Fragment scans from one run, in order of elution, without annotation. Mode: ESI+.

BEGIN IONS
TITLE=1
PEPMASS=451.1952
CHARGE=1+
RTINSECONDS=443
271.133 5
285.150 4
299.129 5
313.145 6
317.141 4
327.125 4
327.161 5
331.156 6
341.140 6
345.172 4
355.156 5
359.152 5
373.163 5
377.162 4
391.179 5
419.169 9
433.184 5
451.199 100
END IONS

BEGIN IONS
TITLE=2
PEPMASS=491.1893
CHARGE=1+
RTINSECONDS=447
231.100 42
325.143 59
329.137 47
339.158 48
343.154 46
353.175 77
367.152 44
371.187 46
381.170 46
395.183 52
399.181 55
413.195 46
431.168 46
431.212 43
447.195 92
459.156 100
459.204 45
473.219 64
END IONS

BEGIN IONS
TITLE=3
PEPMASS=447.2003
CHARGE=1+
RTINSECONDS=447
285.149 3
309.148 5
313.144 3
323.164 4
327.123 4
327.159 6
337.143 4
337.180 3
341.175 5
351.159 4
355.154 6
369.170 7
369.207 3
373.165 4
387.183 6
415.174 6
429.186 5
447.205 100
END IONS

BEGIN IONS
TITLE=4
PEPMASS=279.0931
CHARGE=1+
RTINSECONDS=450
201.089 2
205.084 2
219.055 3
219.099 5
219.116 2
219.137 3
223.112 3
235.113 2
235.147 2
237.092 3
237.129 3
247.095 2
247.132 2
251.107 7
251.143 7
261.108 6
264.113 2
279.095 100
END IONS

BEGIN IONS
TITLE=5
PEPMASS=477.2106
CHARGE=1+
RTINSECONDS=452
297.149 47
311.165 49
321.148 53
325.145 47
339.160 79
343.158 51
353.177 57
357.171 59
367.156 82
367.191 48
371.150 49
381.168 67
385.163 66
399.176 71
417.191 88
445.185 100
459.195 63
459.244 47
END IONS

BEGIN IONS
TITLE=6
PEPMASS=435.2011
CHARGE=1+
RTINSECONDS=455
283.133 6
297.150 6
301.146 5
311.167 6
315.161 6
325.145 7
329.142 5
329.177 7
339.161 6
343.157 8
357.173 10
361.163 4
375.144 5
375.180 8
385.161 4
403.176 10
417.191 5
435.206 100
END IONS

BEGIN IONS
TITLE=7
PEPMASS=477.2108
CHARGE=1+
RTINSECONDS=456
255.137 2
283.133 3
311.129 3
311.165 3
325.143 3
339.160 3
353.176 3
367.154 3
381.169 3
385.166 3
399.177 3
417.194 3
431.205 3
433.182 3
433.225 3
445.187 5
459.198 4
477.218 100
END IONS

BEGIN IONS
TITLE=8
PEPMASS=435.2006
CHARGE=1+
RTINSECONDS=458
241.123 4
283.133 5
297.148 5
311.164 5
315.160 6
325.143 8
329.139 6
329.175 6
339.160 6
343.155 7
357.170 9
361.163 6
375.141 5
375.182 6
385.166 5
403.176 8
417.189 7
435.206 100
END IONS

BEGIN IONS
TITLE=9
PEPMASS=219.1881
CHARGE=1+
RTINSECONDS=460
219.081 3
219.120 3
219.187 100
END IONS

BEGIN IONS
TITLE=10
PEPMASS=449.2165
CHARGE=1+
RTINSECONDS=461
311.128 7
311.164 10
315.160 9
329.139 10
339.159 11
353.175 10
357.139 9
357.167 11
371.154 8
371.185 11
389.155 9
389.199 8
389.241 11
399.180 9
417.145 9
417.197 9
431.209 12
449.219 100
END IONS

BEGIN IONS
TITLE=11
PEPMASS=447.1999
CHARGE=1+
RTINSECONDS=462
267.135 3
281.154 3
285.149 3
313.145 3
323.165 4
327.160 5
337.144 4
341.140 3
341.177 5
355.155 6
355.192 4
369.172 7
369.209 3
373.163 4
387.179 6
415.174 7
429.187 5
447.204 100
END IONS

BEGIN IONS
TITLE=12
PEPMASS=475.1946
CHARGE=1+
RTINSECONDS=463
337.145 2
337.181 3
341.178 2
351.161 2
355.155 2
365.175 2
369.172 3
383.151 2
383.188 2
397.166 2
397.205 3
415.169 4
425.197 2
431.203 4
443.163 4
457.186 3
457.231 3
475.188 100
END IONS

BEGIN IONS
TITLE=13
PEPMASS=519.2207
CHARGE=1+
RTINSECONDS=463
339.160 3
346.975 3
367.155 2
416.038 4
417.035 9
475.234 2
487.193 6
501.128 6
501.214 3
502.123 25
519.223 100
END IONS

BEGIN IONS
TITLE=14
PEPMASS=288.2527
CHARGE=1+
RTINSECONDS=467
70.065 4
88.075 100
106.086 30
227.200 83
288.255 53
END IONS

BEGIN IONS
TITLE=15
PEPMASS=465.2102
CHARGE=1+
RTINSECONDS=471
167.070 48
267.139 48
285.149 46
299.129 51
309.149 52
313.145 62
313.182 46
323.164 52
327.160 63
337.143 48
341.139 47
345.172 54
355.155 63
373.164 76
387.181 72
405.198 65
433.191 100
447.198 73
END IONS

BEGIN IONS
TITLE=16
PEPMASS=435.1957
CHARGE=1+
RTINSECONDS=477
269.113 41
273.148 41
283.132 52
297.149 79
301.143 40
315.159 80
325.143 56
329.175 61
339.160 50
343.118 41
343.154 82
343.192 41
357.170 100
357.207 48
375.182 85
389.198 45
403.174 96
417.187 66
END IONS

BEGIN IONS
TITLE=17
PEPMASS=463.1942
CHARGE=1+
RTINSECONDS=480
283.133 2
311.128 3
311.165 3
325.145 3
325.181 3
339.160 2
343.154 3
353.176 2
357.171 2
371.186 3
385.165 4
385.203 3
419.205 3
427.214 2
431.161 4
431.216 3
445.225 4
463.189 100
END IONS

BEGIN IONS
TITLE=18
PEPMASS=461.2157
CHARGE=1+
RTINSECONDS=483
229.123 27
309.150 30
323.166 35
327.161 28
337.182 35
341.141 25
341.177 41
365.177 28
369.135 25
369.172 39
383.188 57
383.224 25
387.181 31
401.196 52
417.182 55
429.192 67
443.099 100
443.199 41
END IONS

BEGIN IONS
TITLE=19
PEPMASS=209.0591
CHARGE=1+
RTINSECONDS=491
151.112 1
181.100 1
194.108 1
209.059 100
END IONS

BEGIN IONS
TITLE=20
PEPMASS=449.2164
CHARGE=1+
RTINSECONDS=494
293.153 41
297.113 43
297.149 55
311.165 66
315.160 45
325.145 44
329.144 41
339.161 78
353.175 55
357.170 79
371.187 75
375.181 48
389.153 55
389.202 50
399.178 47
417.141 43
417.192 100
431.204 74
END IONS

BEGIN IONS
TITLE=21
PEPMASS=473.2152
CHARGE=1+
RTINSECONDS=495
307.169 2
321.148 3
325.143 2
335.162 3
339.195 2
353.174 3
363.158 2
367.189 3
381.169 2
381.206 2
395.184 2
399.179 3
413.193 3
413.233 2
429.230 3
441.188 4
455.198 5
473.218 100
END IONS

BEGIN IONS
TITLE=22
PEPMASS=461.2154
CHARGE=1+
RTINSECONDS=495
123.080 3
267.137 3
281.154 3
323.164 3
327.159 3
337.181 3
341.175 4
351.159 3
355.190 3
369.171 4
383.181 3
387.181 2
401.195 3
411.174 3
417.230 3
429.192 6
443.202 5
461.222 100
END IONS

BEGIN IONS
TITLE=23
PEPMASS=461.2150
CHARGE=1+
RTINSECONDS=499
173.095 2
295.132 2
327.160 2
337.178 3
351.159 4
355.154 3
355.190 3
365.173 3
369.166 3
383.186 4
383.221 3
387.179 3
401.199 4
417.227 3
429.189 6
443.199 3
443.252 3
461.221 100
END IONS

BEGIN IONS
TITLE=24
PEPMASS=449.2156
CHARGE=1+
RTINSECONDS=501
255.139 40
297.150 50
311.165 64
315.161 37
325.144 43
339.160 58
339.196 37
343.155 41
343.193 38
353.175 41
357.172 72
371.187 82
373.199 43
375.180 43
389.199 57
399.182 39
417.190 100
431.205 65
END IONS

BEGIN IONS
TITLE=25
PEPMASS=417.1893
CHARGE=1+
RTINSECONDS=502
297.148 4
311.164 4
325.142 5
325.179 3
339.158 5
339.195 5
343.191 4
353.175 5
357.169 7
357.206 4
367.191 3
371.185 4
371.222 3
373.198 3
385.163 5
399.176 4
399.219 4
417.187 100
END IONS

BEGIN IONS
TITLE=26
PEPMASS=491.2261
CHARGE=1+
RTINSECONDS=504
135.080 2
161.095 2
273.111 2
297.147 3
311.163 3
321.148 2
325.142 3
339.159 2
353.173 3
367.189 2
371.183 2
381.170 3
415.210 2
431.206 2
447.242 4
459.197 6
473.216 3
491.233 100
END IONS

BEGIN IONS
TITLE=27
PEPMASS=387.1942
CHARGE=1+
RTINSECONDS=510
83.049 4
175.015 15
231.078 8
267.138 3
275.067 11
295.132 3
309.155 3
309.177 3
327.159 6
327.196 4
331.130 100
341.174 3
355.153 5
355.191 4
369.206 4
END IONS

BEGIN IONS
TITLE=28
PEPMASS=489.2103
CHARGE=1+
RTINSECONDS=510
109.100 53
135.080 52
161.095 53
219.101 49
231.100 54
231.136 50
323.164 51
327.158 52
337.143 53
337.181 53
351.195 54
397.163 55
397.202 60
411.219 93
445.216 92
457.174 100
457.225 64
471.239 88
END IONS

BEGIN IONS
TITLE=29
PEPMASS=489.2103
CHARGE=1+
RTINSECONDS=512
121.100 2
161.096 2
297.150 2
323.164 3
351.161 2
351.196 3
365.213 3
379.191 2
383.185 2
397.166 2
397.203 2
411.220 3
429.232 2
445.213 3
457.175 3
457.227 3
471.237 3
489.215 100
END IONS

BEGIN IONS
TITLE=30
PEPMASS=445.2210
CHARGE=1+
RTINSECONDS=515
283.132 48
293.152 40
307.169 60
311.163 40
321.147 39
325.179 87
335.167 40
339.194 42
353.137 41
353.175 75
367.190 84
371.184 59
385.201 100
395.184 45
401.193 38
413.151 53
413.197 80
427.207 72
END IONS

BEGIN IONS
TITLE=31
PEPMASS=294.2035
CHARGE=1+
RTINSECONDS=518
266.161 2
294.203 100
END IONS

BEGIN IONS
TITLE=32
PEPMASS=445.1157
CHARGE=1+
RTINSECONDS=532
173.094 1
307.169 1
311.163 1
325.144 1
325.180 1
339.159 1
353.174 1
367.190 1
371.186 1
385.201 1
385.238 1
395.184 1
399.253 1
401.231 1
413.194 1
427.205 1
430.091 1
445.116 100
END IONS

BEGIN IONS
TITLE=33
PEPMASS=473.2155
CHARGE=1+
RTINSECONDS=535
133.100 56
203.104 54
229.121 57
301.141 57
335.163 67
339.193 54
349.180 56
353.173 56
363.195 55
367.188 54
381.169 62
381.206 65
395.223 79
397.199 55
413.232 54
429.223 78
441.185 100
455.248 76
END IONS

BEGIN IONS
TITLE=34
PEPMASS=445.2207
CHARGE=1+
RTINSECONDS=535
215.107 3
257.154 3
325.181 4
339.160 4
339.198 3
353.176 6
353.214 3
367.191 6
367.229 3
371.187 4
385.202 4
395.182 3
401.231 4
413.194 6
413.235 3
427.205 3
427.251 3
445.224 100
END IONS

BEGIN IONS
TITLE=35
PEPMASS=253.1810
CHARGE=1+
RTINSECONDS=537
141.054 22
179.106 6
179.142 4
197.117 100
253.179 12
END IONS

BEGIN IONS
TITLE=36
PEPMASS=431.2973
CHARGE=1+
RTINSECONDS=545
283.169 3
311.165 3
321.149 3
321.186 3
339.161 4
339.197 5
353.176 3
353.214 4
357.170 3
357.208 3
371.181 4
371.225 4
381.205 4
385.239 3
399.177 5
399.220 4
413.235 4
431.293 100
END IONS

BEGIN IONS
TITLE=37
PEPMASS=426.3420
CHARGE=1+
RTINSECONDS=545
56.917 39
133.086 63
167.080 42
186.136 52
197.244 44
200.947 53
218.148 43
268.997 46
315.154 46
366.175 100
366.214 95
380.229 68
394.207 78
421.487 44
END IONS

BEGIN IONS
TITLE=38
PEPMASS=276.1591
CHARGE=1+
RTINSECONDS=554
261.127 4
276.159 100
END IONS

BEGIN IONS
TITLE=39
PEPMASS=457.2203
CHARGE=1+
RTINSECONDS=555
119.085 3
133.100 3
149.095 3
173.131 3
229.122 3
319.168 3
337.179 4
365.173 4
365.211 3
379.225 4
383.221 3
397.196 5
397.239 5
413.229 3
425.189 5
425.237 4
439.247 3
457.223 100
END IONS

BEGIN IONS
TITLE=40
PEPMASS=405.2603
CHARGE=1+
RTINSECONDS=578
133.102 2
205.082 2
211.113 2
243.135 2
253.122 2
267.136 2
271.134 2
271.171 2
285.147 2
295.170 2
299.167 2
313.181 2
327.194 3
369.168 3
369.204 2
373.201 3
377.209 2
405.263 100
END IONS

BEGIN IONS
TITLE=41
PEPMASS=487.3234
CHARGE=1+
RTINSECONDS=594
55.977 9
109.101 12
119.085 10
171.030 6
171.117 6
185.134 9
187.148 6
213.128 10
243.137 6
255.138 9
271.134 10
341.178 10
427.250 10
443.281 11
455.241 16
458.946 10
469.297 11
487.325 100
END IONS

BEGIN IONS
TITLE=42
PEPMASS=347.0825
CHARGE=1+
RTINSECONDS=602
95.086 1
143.085 1
189.091 1
223.112 1
241.157 1
248.156 1
251.144 1
265.159 1
287.167 1
287.201 1
297.186 1
311.197 1
315.195 2
319.167 1
329.214 1
332.062 1
336.001 1
347.082 100
END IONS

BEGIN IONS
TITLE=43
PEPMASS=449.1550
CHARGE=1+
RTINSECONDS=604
133.065 15
383.096 18
401.111 3
403.122 26
406.115 4
408.128 4
421.133 100
426.138 35
444.149 30
END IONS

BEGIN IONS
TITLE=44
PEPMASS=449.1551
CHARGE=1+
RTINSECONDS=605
133.064 29
383.096 17
403.123 23
405.243 4
406.116 4
408.134 5
421.133 100
426.139 32
444.150 26
449.155 4
END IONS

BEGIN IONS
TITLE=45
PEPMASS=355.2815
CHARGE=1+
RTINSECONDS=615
354.374 1
355.246 25
355.283 100
END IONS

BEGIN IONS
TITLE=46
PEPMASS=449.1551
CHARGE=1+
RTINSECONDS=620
121.101 4
126.000 4
133.100 7
144.834 4
170.963 4
235.075 4
268.731 4
367.103 7
383.098 12
385.274 4
389.248 7
403.122 33
405.289 4
407.080 5
421.133 100
426.140 17
434.912 4
444.150 12
END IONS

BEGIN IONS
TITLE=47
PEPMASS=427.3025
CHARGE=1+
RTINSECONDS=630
167.104 1
189.015 1
301.140 2
315.120 2
427.301 100
END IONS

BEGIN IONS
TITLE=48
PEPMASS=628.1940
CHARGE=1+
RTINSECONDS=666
54.946 58
62.955 64
64.025 55
99.061 61
133.085 100
161.975 57
227.184 71
228.259 76
238.192 66
260.130 55
280.057 65
281.984 63
345.370 76
437.882 66
546.937 65
END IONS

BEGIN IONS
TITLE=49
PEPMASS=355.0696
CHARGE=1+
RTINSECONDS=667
73.046 8
91.057 100
109.068 4
114.073 35
268.978 37
285.009 72
286.988 29
303.019 46
304.998 7
339.038 4
355.071 73
END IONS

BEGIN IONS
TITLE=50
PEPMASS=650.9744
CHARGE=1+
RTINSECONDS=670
237.091 44
264.151 22
276.903 25
277.123 16
278.903 16
334.173 21
349.194 51
352.937 23
354.935 17
392.312 89
415.091 20
428.115 22
430.110 35
433.065 17
487.132 16
489.121 31
512.987 100
514.985 47
END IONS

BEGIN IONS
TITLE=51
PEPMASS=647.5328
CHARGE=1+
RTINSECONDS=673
57.007 3
70.046 3
75.915 3
109.101 3
132.946 3
165.051 3
193.883 4
266.173 4
294.203 35
322.184 3
343.133 3
367.034 3
376.318 42
562.787 3
647.533 100
END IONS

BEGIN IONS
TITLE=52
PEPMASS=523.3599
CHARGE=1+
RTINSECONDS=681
57.965 12
103.070 11
105.945 11
107.932 9
137.990 12
156.097 10
180.900 10
181.876 10
211.093 100
240.274 12
267.121 23
272.906 11
313.273 18
321.380 11
366.407 12
501.303 13
END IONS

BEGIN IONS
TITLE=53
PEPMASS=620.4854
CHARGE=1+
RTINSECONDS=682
252.156 4
267.156 10
376.317 71
620.484 100
END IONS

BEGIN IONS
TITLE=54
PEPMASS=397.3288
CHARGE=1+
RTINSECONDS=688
68.904 2
69.078 2
75.985 2
105.132 2
125.970 2
155.810 2
235.780 2
316.136 2
379.314 39
381.121 2
397.331 100
END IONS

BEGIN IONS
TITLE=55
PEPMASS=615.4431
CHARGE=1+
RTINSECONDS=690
72.089 4
73.058 3
82.938 4
150.027 4
194.948 3
217.997 4
282.280 9
310.314 7
330.953 4
335.900 4
371.164 10
484.997 7
522.428 4
569.541 5
577.408 16
615.443 100
END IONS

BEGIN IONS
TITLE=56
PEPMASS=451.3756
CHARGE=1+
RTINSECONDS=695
186.149 2
187.152 2
250.974 1
339.253 2
359.309 6
360.326 4
361.326 36
405.320 3
451.379 100
END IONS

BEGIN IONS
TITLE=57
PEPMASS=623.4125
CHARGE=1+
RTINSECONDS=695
67.054 4
127.075 3
153.052 4
167.067 9
199.093 7
281.139 3
313.163 9
313.275 4
327.290 3
367.172 52
371.163 3
425.325 7
439.341 13
447.307 27
493.348 63
552.978 2
623.411 100
END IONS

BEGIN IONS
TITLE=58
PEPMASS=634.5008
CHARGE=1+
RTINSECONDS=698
266.172 9
281.172 12
376.317 83
377.320 14
634.500 100
END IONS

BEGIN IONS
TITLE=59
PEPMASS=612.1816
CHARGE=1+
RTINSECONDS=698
91.057 45
114.073 12
167.055 31
239.095 59
240.095 18
241.091 26
285.009 22
287.010 14
299.061 38
300.062 17
301.059 33
303.020 13
355.069 64
356.070 40
357.067 100
373.079 12
375.078 19
420.992 20
END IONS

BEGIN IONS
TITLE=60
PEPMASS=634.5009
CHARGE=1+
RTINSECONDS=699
266.172 6
281.172 13
376.318 82
377.321 19
634.500 100
END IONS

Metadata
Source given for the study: environmental samples
Acquired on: Q Exactive
Sample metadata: setting: Station M, Pacific, deep water (>500 m); material: deep seawater dissolved organic matter
Dataset: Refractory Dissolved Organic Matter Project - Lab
